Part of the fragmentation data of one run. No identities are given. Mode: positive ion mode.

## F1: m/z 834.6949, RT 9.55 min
106.998 Th / 7
130.966 Th / 4
194.946 Th / 4
202.960 Th / 4
213.989 Th / 4
266.903 Th / 5
274.970 Th / 5
309.031 Th / 100
310.031 Th / 7
311.039 Th / 15
312.045 Th / 6
336.829 Th / 8
364.844 Th / 5
441.016 Th / 9
543.429 Th / 4
669.050 Th / 5
830.931 Th / 7
831.940 Th / 6
832.028 Th / 11
832.921 Th / 6
832.989 Th / 7
833.023 Th / 7

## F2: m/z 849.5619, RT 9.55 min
109.009 Th / 9
132.996 Th / 9
173.014 Th / 9
224.988 Th / 9
254.951 Th / 10
266.767 Th / 8
283.035 Th / 100
284.035 Th / 10
307.013 Th / 19
311.044 Th / 11
381.023 Th / 9
504.919 Th / 10
554.956 Th / 11
697.920 Th / 9
722.842 Th / 12
723.836 Th / 10
844.947 Th / 9
846.040 Th / 11
846.931 Th / 15
847.029 Th / 11
847.922 Th / 13
848.012 Th / 15

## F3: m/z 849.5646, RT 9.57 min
173.011 Th / 29
232.002 Th / 18
283.034 Th / 100
284.041 Th / 40
307.019 Th / 28
308.025 Th / 24
364.842 Th / 17
377.941 Th / 23
428.913 Th / 19
508.899 Th / 35
532.980 Th / 19
533.018 Th / 18
548.439 Th / 19
555.940 Th / 24
576.914 Th / 21
577.914 Th / 21
722.845 Th / 37
723.843 Th / 18
845.898 Th / 28
845.946 Th / 39
846.012 Th / 24
846.912 Th / 24

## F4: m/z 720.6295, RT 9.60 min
92.016 Th / 7
107.005 Th / 7
107.044 Th / 8
111.073 Th / 8
127.025 Th / 7
177.018 Th / 8
192.864 Th / 7
211.017 Th / 8
233.096 Th / 7
283.147 Th / 100
284.150 Th / 21
307.136 Th / 15
308.141 Th / 9
309.151 Th / 14
380.953 Th / 17
590.297 Th / 8
717.219 Th / 12
717.606 Th / 7
717.748 Th / 9
718.302 Th / 17
718.338 Th / 15
718.760 Th / 9

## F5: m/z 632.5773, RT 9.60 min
109.059 Th / 7
121.052 Th / 6
133.042 Th / 6
134.952 Th / 7
183.138 Th / 7
195.043 Th / 10
208.828 Th / 6
209.029 Th / 6
215.038 Th / 8
241.126 Th / 6
244.061 Th / 6
283.147 Th / 100
284.154 Th / 17
319.137 Th / 6
333.057 Th / 7
336.969 Th / 6
364.986 Th / 9
377.164 Th / 8
433.174 Th / 15
615.305 Th / 11
630.215 Th / 9
630.280 Th / 23

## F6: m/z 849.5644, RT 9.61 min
107.085 Th / 5
111.042 Th / 5
111.082 Th / 7
113.061 Th / 5
119.088 Th / 5
129.053 Th / 5
221.135 Th / 5
225.046 Th / 5
266.987 Th / 5
283.261 Th / 14
287.221 Th / 5
337.015 Th / 5
505.417 Th / 5
510.314 Th / 5
514.305 Th / 5
559.388 Th / 7
577.356 Th / 7
723.416 Th / 11
724.424 Th / 9
845.615 Th / 8
846.617 Th / 11
849.568 Th / 100

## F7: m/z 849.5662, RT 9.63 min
111.046 Th / 6
129.056 Th / 6
173.155 Th / 6
179.070 Th / 6
251.048 Th / 6
274.208 Th / 6
283.262 Th / 9
298.734 Th / 11
309.194 Th / 7
365.131 Th / 12
366.132 Th / 9
509.314 Th / 18
577.369 Th / 7
578.380 Th / 7
591.503 Th / 7
723.430 Th / 17
724.437 Th / 9
845.618 Th / 10
845.967 Th / 6
847.543 Th / 10
847.616 Th / 11
849.571 Th / 100

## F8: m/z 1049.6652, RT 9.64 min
233.909 Th / 7
255.192 Th / 6
269.247 Th / 6
283.256 Th / 8
307.268 Th / 9
309.275 Th / 9
310.284 Th / 8
341.265 Th / 8
342.268 Th / 10
509.312 Th / 10
577.367 Th / 9
703.446 Th / 8
704.456 Th / 7
709.409 Th / 8
723.427 Th / 7
778.486 Th / 6
923.533 Th / 6
924.525 Th / 8
1045.738 Th / 17
1046.735 Th / 10
1047.759 Th / 9
1049.673 Th / 100

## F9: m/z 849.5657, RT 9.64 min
161.148 Th / 3
173.152 Th / 4
174.137 Th / 3
189.156 Th / 3
215.131 Th / 3
231.196 Th / 4
283.261 Th / 8
299.734 Th / 3
341.271 Th / 5
342.269 Th / 4
365.131 Th / 7
366.138 Th / 4
387.299 Th / 4
405.330 Th / 4
509.304 Th / 5
579.391 Th / 4
723.425 Th / 4
724.435 Th / 4
845.617 Th / 3
846.714 Th / 3
847.620 Th / 6
849.571 Th / 100

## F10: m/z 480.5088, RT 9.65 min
94.068 Th / 6
111.083 Th / 6
116.106 Th / 6
132.093 Th / 5
141.112 Th / 17
150.979 Th / 5
161.012 Th / 6
183.212 Th / 5
227.843 Th / 6
228.227 Th / 6
229.232 Th / 5
256.262 Th / 14
257.257 Th / 5
370.726 Th / 5
409.367 Th / 6
435.362 Th / 4
437.356 Th / 5
447.345 Th / 6
478.323 Th / 5
480.509 Th / 100

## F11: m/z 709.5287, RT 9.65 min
309.277 Th / 10
310.283 Th / 3
365.135 Th / 100
366.138 Th / 23
367.144 Th / 5
707.577 Th / 5
709.534 Th / 10

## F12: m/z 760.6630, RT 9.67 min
109.100 Th / 9
167.103 Th / 10
183.118 Th / 7
227.064 Th / 7
235.127 Th / 7
264.211 Th / 8
272.201 Th / 8
283.263 Th / 100
284.264 Th / 17
307.260 Th / 9
309.281 Th / 27
311.293 Th / 9
335.919 Th / 8
337.106 Th / 10
365.134 Th / 8
365.194 Th / 10
380.281 Th / 8
490.318 Th / 7
682.457 Th / 7
757.572 Th / 10
758.562 Th / 19
760.662 Th / 56

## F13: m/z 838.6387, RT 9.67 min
133.089 Th / 9
173.150 Th / 9
227.199 Th / 24
231.198 Th / 15
269.244 Th / 12
309.279 Th / 100
310.277 Th / 57
311.216 Th / 10
311.290 Th / 42
337.109 Th / 12
365.138 Th / 9
372.225 Th / 15
662.604 Th / 12
821.626 Th / 10
834.699 Th / 83
835.600 Th / 9
835.704 Th / 83
836.107 Th / 9
836.567 Th / 14
836.643 Th / 13
836.706 Th / 36
838.632 Th / 100

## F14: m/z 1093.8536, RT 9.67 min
118.148 Th / 3
123.118 Th / 3
139.108 Th / 3
177.104 Th / 3
291.276 Th / 3
309.278 Th / 100
310.281 Th / 21
311.283 Th / 4
336.290 Th / 3
337.100 Th / 4
351.224 Th / 3
355.284 Th / 3
410.276 Th / 3
554.407 Th / 3
616.435 Th / 3
701.877 Th / 3
748.597 Th / 3
754.538 Th / 3
1027.599 Th / 3
1090.814 Th / 3
1091.295 Th / 3
1093.856 Th / 31

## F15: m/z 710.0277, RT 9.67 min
309.279 Th / 13
310.280 Th / 3
365.135 Th / 100
366.139 Th / 23
367.140 Th / 6
707.578 Th / 5
710.031 Th / 5

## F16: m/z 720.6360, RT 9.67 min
91.052 Th / 8
105.032 Th / 8
119.086 Th / 8
136.131 Th / 8
173.153 Th / 13
209.148 Th / 8
214.152 Th / 15
233.171 Th / 10
283.262 Th / 92
284.268 Th / 23
289.248 Th / 9
300.234 Th / 13
307.261 Th / 18
309.277 Th / 24
365.137 Th / 8
381.107 Th / 11
391.879 Th / 9
501.354 Th / 10
714.050 Th / 8
717.559 Th / 8
718.642 Th / 16
720.633 Th / 100

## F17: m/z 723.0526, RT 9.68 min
115.110 Th / 7
173.154 Th / 6
175.128 Th / 9
283.262 Th / 99
284.266 Th / 25
285.273 Th / 8
307.257 Th / 6
309.267 Th / 7
365.139 Th / 6
381.108 Th / 19
407.339 Th / 8
415.301 Th / 5
700.882 Th / 6
705.493 Th / 6
714.044 Th / 5
719.523 Th / 7
719.871 Th / 12
720.544 Th / 8
720.632 Th / 100
721.319 Th / 33
721.551 Th / 19
723.052 Th / 27

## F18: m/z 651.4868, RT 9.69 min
125.134 Th / 2
209.108 Th / 2
233.173 Th / 3
255.233 Th / 4
276.184 Th / 2
281.247 Th / 7
282.252 Th / 4
307.142 Th / 3
309.278 Th / 11
321.266 Th / 2
337.103 Th / 100
338.108 Th / 24
365.130 Th / 6
634.572 Th / 2
636.468 Th / 2
648.579 Th / 8
648.969 Th / 3
649.528 Th / 4
649.597 Th / 6
649.885 Th / 2
649.976 Th / 2
651.490 Th / 17

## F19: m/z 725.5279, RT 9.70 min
173.155 Th / 28
231.194 Th / 10
250.145 Th / 10
283.261 Th / 17
284.268 Th / 14
285.266 Th / 11
337.104 Th / 12
365.133 Th / 20
381.109 Th / 31
382.110 Th / 11
714.549 Th / 19
721.316 Th / 13
721.642 Th / 16
722.324 Th / 13
722.554 Th / 81
722.637 Th / 19
723.053 Th / 94
723.184 Th / 10
723.563 Th / 52
723.630 Th / 16
723.847 Th / 13
725.533 Th / 100

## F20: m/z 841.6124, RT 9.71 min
115.110 Th / 30
117.090 Th / 22
173.153 Th / 30
174.158 Th / 16
227.199 Th / 19
231.197 Th / 11
278.251 Th / 16
289.234 Th / 22
312.295 Th / 17
337.100 Th / 15
341.268 Th / 27
365.132 Th / 24
371.232 Th / 11
555.393 Th / 15
662.607 Th / 25
680.616 Th / 13
837.648 Th / 11
838.636 Th / 89
839.064 Th / 11
839.138 Th / 79
839.642 Th / 100
841.616 Th / 76

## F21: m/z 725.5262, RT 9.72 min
115.113 Th / 22
117.088 Th / 10
157.123 Th / 9
173.152 Th / 27
233.171 Th / 8
270.220 Th / 10
283.263 Th / 11
284.265 Th / 13
285.271 Th / 9
291.209 Th / 8
365.133 Th / 10
381.112 Th / 8
642.456 Th / 8
714.542 Th / 12
721.553 Th / 8
721.636 Th / 12
722.320 Th / 8
722.553 Th / 100
722.951 Th / 12
723.054 Th / 98
723.560 Th / 69
725.532 Th / 62

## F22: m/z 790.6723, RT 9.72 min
109.100 Th / 16
121.101 Th / 10
132.988 Th / 6
135.076 Th / 6
165.086 Th / 6
175.020 Th / 7
195.153 Th / 7
229.157 Th / 6
234.183 Th / 6
249.084 Th / 6
307.246 Th / 9
309.279 Th / 100
310.283 Th / 32
311.294 Th / 23
315.292 Th / 7
432.865 Th / 6
533.432 Th / 6
565.501 Th / 6
619.474 Th / 6
787.614 Th / 7
788.662 Th / 21
790.677 Th / 100

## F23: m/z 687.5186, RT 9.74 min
100.046 Th / 10
149.133 Th / 9
255.226 Th / 21
283.262 Th / 88
284.265 Th / 14
295.260 Th / 12
307.267 Th / 11
309.278 Th / 100
310.283 Th / 26
311.289 Th / 10
327.227 Th / 9
365.135 Th / 13
366.148 Th / 9
401.234 Th / 11
429.268 Th / 9
437.677 Th / 9
684.528 Th / 14
684.805 Th / 15
685.418 Th / 10
685.504 Th / 22
686.017 Th / 17
687.519 Th / 91

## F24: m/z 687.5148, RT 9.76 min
103.079 Th / 7
110.104 Th / 7
124.082 Th / 7
135.115 Th / 7
146.089 Th / 7
162.131 Th / 7
255.229 Th / 21
267.169 Th / 8
283.263 Th / 48
284.260 Th / 8
307.259 Th / 7
309.278 Th / 100
310.276 Th / 21
311.285 Th / 11
365.136 Th / 7
387.248 Th / 7
600.462 Th / 8
683.836 Th / 8
684.565 Th / 14
685.157 Th / 7
685.512 Th / 12
687.518 Th / 72

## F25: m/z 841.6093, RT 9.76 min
115.112 Th / 15
116.115 Th / 4
117.088 Th / 11
139.082 Th / 5
173.152 Th / 29
175.162 Th / 4
203.168 Th / 4
218.155 Th / 4
227.201 Th / 12
232.185 Th / 4
236.113 Th / 4
283.268 Th / 4
312.293 Th / 4
327.752 Th / 6
341.263 Th / 5
369.253 Th / 6
783.573 Th / 5
831.144 Th / 5
838.635 Th / 100
839.136 Th / 54
839.643 Th / 92
841.620 Th / 62

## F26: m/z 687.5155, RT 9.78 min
109.103 Th / 7
117.085 Th / 7
121.099 Th / 12
133.083 Th / 9
255.232 Th / 7
269.249 Th / 9
277.214 Th / 10
283.261 Th / 36
289.251 Th / 8
307.260 Th / 10
309.277 Th / 100
310.284 Th / 33
341.286 Th / 7
345.199 Th / 8
401.227 Th / 8
402.235 Th / 15
599.459 Th / 13
651.531 Th / 7
684.516 Th / 13
685.441 Th / 9
685.504 Th / 12
687.519 Th / 72

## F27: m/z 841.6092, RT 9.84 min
115.070 Th / 7
115.111 Th / 25
117.092 Th / 7
133.091 Th / 6
173.153 Th / 28
231.197 Th / 12
234.186 Th / 6
262.254 Th / 8
289.233 Th / 8
365.133 Th / 8
384.375 Th / 8
664.621 Th / 13
682.639 Th / 9
831.121 Th / 7
837.643 Th / 9
837.700 Th / 7
838.092 Th / 7
838.636 Th / 100
839.139 Th / 85
839.227 Th / 6
839.644 Th / 96
841.616 Th / 48

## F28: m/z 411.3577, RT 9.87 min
107.964 Th / 8
111.114 Th / 7
149.135 Th / 6
163.905 Th / 6
175.111 Th / 12
175.947 Th / 6
191.187 Th / 8
195.124 Th / 7
209.159 Th / 7
258.099 Th / 6
261.104 Th / 7
263.113 Th / 7
267.013 Th / 7
275.271 Th / 5
276.283 Th / 7
281.962 Th / 7
326.008 Th / 6
337.103 Th / 6
411.360 Th / 100

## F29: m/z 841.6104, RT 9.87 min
115.074 Th / 8
115.112 Th / 14
117.093 Th / 11
173.153 Th / 38
226.955 Th / 12
231.192 Th / 16
280.271 Th / 9
281.268 Th / 7
316.282 Th / 9
338.103 Th / 8
385.387 Th / 7
433.339 Th / 14
527.403 Th / 11
646.616 Th / 12
664.626 Th / 16
683.627 Th / 9
837.638 Th / 8
838.631 Th / 89
839.137 Th / 100
839.438 Th / 10
839.640 Th / 54
841.613 Th / 84

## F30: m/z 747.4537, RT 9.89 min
101.058 Th / 10
132.983 Th / 9
135.004 Th / 9
160.999 Th / 12
193.943 Th / 8
195.063 Th / 8
195.169 Th / 8
198.867 Th / 9
250.095 Th / 8
253.214 Th / 8
283.255 Th / 10
309.277 Th / 21
310.279 Th / 8
337.104 Th / 100
338.105 Th / 17
339.836 Th / 9
353.222 Th / 8
366.141 Th / 9
467.396 Th / 8
525.285 Th / 8
609.484 Th / 8
658.877 Th / 8

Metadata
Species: Homo sapiens
Instrument: maXis
This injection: material: skin swab
Data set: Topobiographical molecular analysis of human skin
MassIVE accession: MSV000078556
